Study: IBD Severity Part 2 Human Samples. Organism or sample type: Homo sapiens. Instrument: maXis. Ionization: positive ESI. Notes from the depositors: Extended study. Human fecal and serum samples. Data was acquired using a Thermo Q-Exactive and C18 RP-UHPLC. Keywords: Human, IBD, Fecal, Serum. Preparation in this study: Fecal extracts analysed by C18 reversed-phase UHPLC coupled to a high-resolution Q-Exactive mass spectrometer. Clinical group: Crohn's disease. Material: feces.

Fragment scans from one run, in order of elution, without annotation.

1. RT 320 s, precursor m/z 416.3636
dominant: 161.134	255.210	273.222	398.343	399.346 | intermediate: 70.065	95.085	107.087	114.092	124.113	126.128	133.103	145.102	147.117	159.118	162.137	173.133	185.130	256.215	274.225 | minor: 121.102	135.116	148.121	151.112	160.118	163.114	163.146	171.119	175.147	211.150	414.303

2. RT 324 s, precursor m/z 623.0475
dominant: 477.989	540.005	558.018 | intermediate: 331.954	393.971	413.977	415.974	455.988	457.984	475.994	541.009 | minor: 125.992	290.925	395.974

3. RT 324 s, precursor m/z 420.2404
dominant: 295.146 | intermediate: 130.065	166.087	167.087	277.133	296.146 | minor: 162.918	180.102	192.103	222.114	232.115	236.127	280.114	300.177	384.856	399.345

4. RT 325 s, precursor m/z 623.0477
dominant: 477.989	540.008	558.017 | intermediate: 289.946	331.956	393.969	413.977	415.974	455.988	475.995	541.008 | minor: 351.961	457.984

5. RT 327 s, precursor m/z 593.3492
dominant: 180.104	303.168 | intermediate: 124.077	181.108	304.177	343.168	344.173	413.234	466.230	468.242	511.205 | minor: 305.178	343.237	465.138	467.240	553.259	555.268	591.342

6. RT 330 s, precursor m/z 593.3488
dominant: 180.103 | intermediate: 181.108	303.169	343.164	344.171	466.231 | minor: 124.077	304.177	305.172	345.181	469.247	573.270	591.318

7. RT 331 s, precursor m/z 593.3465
dominant: 180.103	303.172	343.164 | intermediate: 167.090	181.105	304.172	344.177	346.183	459.232	466.242	467.237	468.248	591.322 | minor: 365.967

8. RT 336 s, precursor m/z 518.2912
dominant: 395.224	413.239	414.239	431.249	449.260	450.261 | intermediate: 149.134	396.231	415.263	432.246	451.263	459.242	467.270 | minor: 221.137	433.259	453.253	499.320	504.317

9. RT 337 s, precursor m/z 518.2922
dominant: 413.236	431.248	432.250	449.261	467.267 | intermediate: 99.990	392.865	395.226	396.225	414.240	433.251	448.821	450.264	460.231	468.280	469.273	477.252	488.233 | minor: 334.674	496.273

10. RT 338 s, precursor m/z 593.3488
dominant: 180.103	303.171 | intermediate: 124.077	181.105	304.174	343.166	344.173	468.250 | minor: 469.254

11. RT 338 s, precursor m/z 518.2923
dominant: 395.228	413.239	431.248	432.252	449.258	467.268	468.271 | intermediate: 396.230	414.241	433.251	450.261	469.277 | minor: 485.279

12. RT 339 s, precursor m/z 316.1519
dominant: 180.102	240.057 | intermediate: 124.077	181.105	204.035	206.051	222.045	223.050	224.060	243.074	258.067 | minor: 120.083	134.098	138.095	166.090	196.061	226.111	241.065	261.122	303.172

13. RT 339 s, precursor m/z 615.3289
dominant: 202.085	313.154	325.153 | intermediate: 180.102	314.156	326.155	490.232 | minor: 146.057	203.087

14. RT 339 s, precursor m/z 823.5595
dominant: 431.251	449.260	467.270	468.271	805.527 | intermediate: 357.280	358.281	413.232	414.244	429.266	432.243	433.255	450.259	787.514	806.535	807.529 | minor: 631.282

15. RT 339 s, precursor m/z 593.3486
dominant: 180.103	303.171 | intermediate: 124.077	181.106	304.174	343.166	344.172	468.249

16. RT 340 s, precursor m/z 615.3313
dominant: 202.085	313.153	325.153 | intermediate: 180.102	303.172	314.157	315.169	326.159	490.231 | minor: 146.057	190.084	203.090	281.164	327.161	365.142	367.166

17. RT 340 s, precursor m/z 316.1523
dominant: 180.103 | intermediate: 124.076	181.106	204.034	206.048	210.045	222.045	224.062	240.053	242.071	258.063	303.171 | minor: 138.093	228.055

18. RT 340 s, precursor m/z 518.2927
dominant: 395.228	413.235	431.248	432.250	449.259	467.269	468.273 | intermediate: 180.105	396.227	414.239	450.258 | minor: 469.273	485.283

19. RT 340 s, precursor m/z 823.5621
dominant: 431.245	449.259	467.269	468.276 | intermediate: 180.102	317.151	357.281	413.244	414.238	432.253	450.261	469.279	622.027	632.292	787.519	805.540	806.547

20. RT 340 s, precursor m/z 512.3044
dominant: 180.103	303.171	316.145	317.153	347.129	365.140	467.267 | intermediate: 181.104	181.130	259.179	304.178	305.177	326.662	329.119	348.131	349.148	357.278	366.141	367.151	415.277	416.292	431.247	432.249	449.262	450.261	468.272	512.306 | minor: 124.077	166.089	215.181	318.151	326.160	351.126	365.092	368.157	469.272

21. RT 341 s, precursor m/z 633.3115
dominant: 329.119	347.127	349.143	365.140	508.214	631.278 | intermediate: 180.101	303.170	313.157	330.122	331.136	335.133	341.112	348.134	359.129	361.143	366.141	367.151	368.152	377.137	378.140	385.141	403.148	452.185	454.205	455.196	506.199	507.197	509.217	510.228	511.224	512.226	617.301 | minor: 399.121	567.232	590.309

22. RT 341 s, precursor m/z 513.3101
dominant: 180.103	303.172	317.152	329.119	347.131	349.141	365.138	367.152	449.259	467.268 | intermediate: 90.977	181.105	259.179	304.172	305.192	316.144	318.149	330.119	331.124	348.125	357.278	366.143	368.162	431.249	468.275	485.279	497.223 | minor: 126.094	326.284	326.702	349.378	367.103	450.265	450.753	495.264

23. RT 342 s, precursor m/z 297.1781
dominant: 166.087	180.103 | intermediate: 81.072	108.080	109.086	120.081	124.077	125.083	126.094	131.073	138.091	154.076	162.091	163.095	164.071	167.090	168.100	272.149	285.160 | minor: 106.066	109.103	110.059	140.084	150.094	179.092	181.106	188.925	206.128	250.938	267.151	271.139

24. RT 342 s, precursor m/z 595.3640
dominant: 180.103	303.171 | intermediate: 181.106	304.174 | minor: 124.076	470.265

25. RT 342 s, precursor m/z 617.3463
dominant: 202.085	313.153	315.168	325.153 | intermediate: 146.059	180.103	203.087	314.156	316.173	326.157	327.168	540.008	615.312 | minor: 148.076	303.170	477.986	492.245	558.014

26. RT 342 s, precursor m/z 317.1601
dominant: 180.103 | intermediate: 124.076	181.106	204.035	206.049	222.045	224.060	240.055	242.070 | minor: 120.082	126.093	138.093	258.065

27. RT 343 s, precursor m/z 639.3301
dominant: 224.066	335.135	337.150	347.134	619.306 | intermediate: 180.102	211.064	225.070	303.172	313.154	314.159	315.169	336.139	338.154	348.136	349.148	350.142	353.141	355.174	372.124	387.134	388.131	389.152	474.204	492.202	494.226	496.222	510.229	512.229	514.231	620.318	636.312	637.295 | minor: 242.069	597.240	621.326

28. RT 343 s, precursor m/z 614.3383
dominant: 303.170	313.154	325.154 | intermediate: 180.103	202.084	304.173	314.157	315.168	326.157	327.171	490.232 | minor: 181.104	305.184	468.254	492.251	508.211

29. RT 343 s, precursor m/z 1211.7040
dominant: 615.315	616.317	617.331	618.333 | intermediate: 313.150	619.345

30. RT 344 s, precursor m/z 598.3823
dominant: 180.103 | intermediate: 181.106	303.171	304.175	305.184 | minor: 470.264

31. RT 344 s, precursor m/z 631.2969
dominant: 180.102	329.119	347.128	365.140	508.212 | intermediate: 166.084	181.104	303.171	330.121	331.135	341.119	348.133	349.143	359.129	366.145	367.155	377.139	383.134	385.143	400.135	401.138	452.186	454.199	506.197	507.199	509.217	510.226	524.204 | minor: 240.058	350.144	360.136	403.149	456.215	466.208	587.289	629.406

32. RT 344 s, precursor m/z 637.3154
dominant: 180.103	224.066	335.136	347.135	348.142	349.142	367.155	387.132	634.304 | intermediate: 313.152	315.171	331.135	336.137	337.149	350.142	351.117	353.145	365.142	366.140	368.160	369.135	388.133	389.136	456.219	492.204	494.225	509.225	510.222	511.237	512.206	513.224	514.227	617.293	618.294	619.316	635.314

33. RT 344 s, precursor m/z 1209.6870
dominant: 615.316	616.318	617.328 | intermediate: 618.335	619.342

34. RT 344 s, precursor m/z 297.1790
dominant: 126.093	131.074	154.077	166.087	180.103 | intermediate: 110.061	120.081	124.076	125.084	136.079	164.072	167.091	168.103	179.096	181.106	271.144 | minor: 81.072	106.063	108.082	109.068	111.064	134.096	140.082	145.070	148.074	152.068	163.080	199.120	211.124	225.144	236.134	270.130	272.147	285.161

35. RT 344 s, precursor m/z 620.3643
dominant: 202.085	313.153	315.168	325.153	477.989	540.007	558.017	617.332 | intermediate: 148.074	203.089	314.157	316.171	326.157	327.170	331.955	351.960	393.969	413.976	415.971	455.991	457.984	475.994	492.246	541.009	618.335 | minor: 146.058	180.103	190.084	274.936	291.936	328.172	353.954	395.971	416.966	478.991

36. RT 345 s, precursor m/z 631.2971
dominant: 180.102	329.118	347.129	365.139	508.215 | intermediate: 303.172	330.122	331.132	341.117	348.133	349.145	359.132	366.145	367.156	377.139	400.133	452.187	453.189	454.200	506.197	509.214	510.229 | minor: 181.106	342.115	368.160	383.128	385.142	464.222	507.197	629.283

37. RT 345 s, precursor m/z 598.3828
dominant: 180.103 | intermediate: 181.106	303.171	304.174	305.184

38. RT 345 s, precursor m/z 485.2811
dominant: 162.114 | intermediate: 163.116	324.165	426.191	427.197 | minor: 103.041	180.102

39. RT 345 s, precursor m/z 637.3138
dominant: 224.068	335.135	347.135	367.153	510.225	512.211	617.294 | intermediate: 180.105	202.084	225.065	303.172	313.154	315.178	329.117	331.139	336.145	337.151	348.136	349.139	350.150	353.147	365.134	366.144	368.159	387.132	388.142	456.220	457.203	473.206	494.211	511.236	514.226	618.297	619.305	634.303	635.305

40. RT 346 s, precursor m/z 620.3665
dominant: 202.085	313.153	315.168	477.990	540.007	558.017 | intermediate: 148.075	203.087	314.156	316.174	325.153	326.157	327.167	331.954	351.958	393.972	413.977	415.972	455.988	475.992	541.013	617.326	618.332 | minor: 290.927	309.954	311.951	329.962	353.960	373.965	395.969	416.960	457.983	477.003	478.991	494.007	602.020
